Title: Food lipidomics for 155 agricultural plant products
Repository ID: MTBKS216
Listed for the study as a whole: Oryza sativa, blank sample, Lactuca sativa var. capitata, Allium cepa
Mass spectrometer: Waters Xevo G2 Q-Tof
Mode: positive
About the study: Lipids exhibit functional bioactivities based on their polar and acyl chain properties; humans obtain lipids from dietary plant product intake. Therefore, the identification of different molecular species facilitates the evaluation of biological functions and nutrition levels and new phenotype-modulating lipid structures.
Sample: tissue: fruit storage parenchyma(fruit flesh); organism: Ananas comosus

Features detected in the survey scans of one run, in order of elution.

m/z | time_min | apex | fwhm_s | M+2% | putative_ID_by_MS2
837.548 | 3.92 | 8.9e3 | 4 | - |
855.580 | 3.92 | 3.5e3 | 5 | - |
779.551 | 3.92 | 1.2e3 | 4 | - |
963.602 | 3.93 | 8.6e3 | 5 | - |
445.121 | 3.93 | 2.0e3 | 5 | - |
617.514 | 3.93 | 1.9e3 | 7 | - |
973.682 | 3.93 | 1.4e3 | 4 | - |
972.658 | 3.93 | 1.3e3 | 5 | - |
908.627 | 3.95 | 1.7e3 | 9 | - |
391.288 | 3.95 | 1.1e3 | 17 | - |
794.579 | 3.98 | 1.2e4 | 5 | - |
573.490 | 3.98 | 1.5e3 | 6 | - |
796.577 | 3.98 | 1.4e3 | 5 | - |
1471.061 | 3.98 | 1.4e3 | 6 | - |
756.554 | 4.00 | 9.8e4 | 8 | 13 | PC 34:3, C42H78NO8P [M+H]+
714.507 | 4.00 | 7.1e4 | 6 | 12 | PE 34:3, C39H72NO8P [M+H]+
814.608 | 4.00 | 1.5e3 | 9 | - |
577.522 | 4.02 | 1.0e4 | 8 | - |
766.560 | 4.02 | 8.7e3 | 5 | - |
786.574 | 4.02 | 5.8e3 | 7 | - |
749.534 | 4.02 | 5.1e3 | 6 | - |
946.650 | 4.02 | 2.2e3 | 6 | - |
702.501 | 4.02 | 1.7e3 | 6 | - |
744.558 | 4.02 | 1.7e3 | 10 | - |
768.557 | 4.02 | 1.3e3 | 9 | - |
704.524 | 4.02 | 1.1e3 | 11 | - |
782.569 | 4.05 | 1.3e5 | 9 | - |
740.522 | 4.05 | 4.3e4 | 6 | 13 | PE 36:4, C41H74NO8P [M+H]+
785.578 | 4.05 | 3.6e3 | 7 | - |
745.547 | 4.05 | 1.2e3 | 7 | - |
841.629 | 4.05 | 1.1e3 | 13 | - |
934.647 | 4.08 | 5.1e4 | 6 | 18 |
940.608 | 4.08 | 5.2e3 | 6 | - |
399.363 | 4.11 | 7.7e3 | 6 | - |
732.554 | 4.11 | 5.7e3 | 11 | - |
690.499 | 4.11 | 1.9e3 | 10 | - |
730.537 | 4.11 | 1.3e3 | 13 | - |
391.283 | 4.11 | 1.2e3 | 26 | - |
147.934 | 4.11 | 1.1e3 | 14 | - |
724.573 | 4.12 | 6.2e3 | 6 | - |
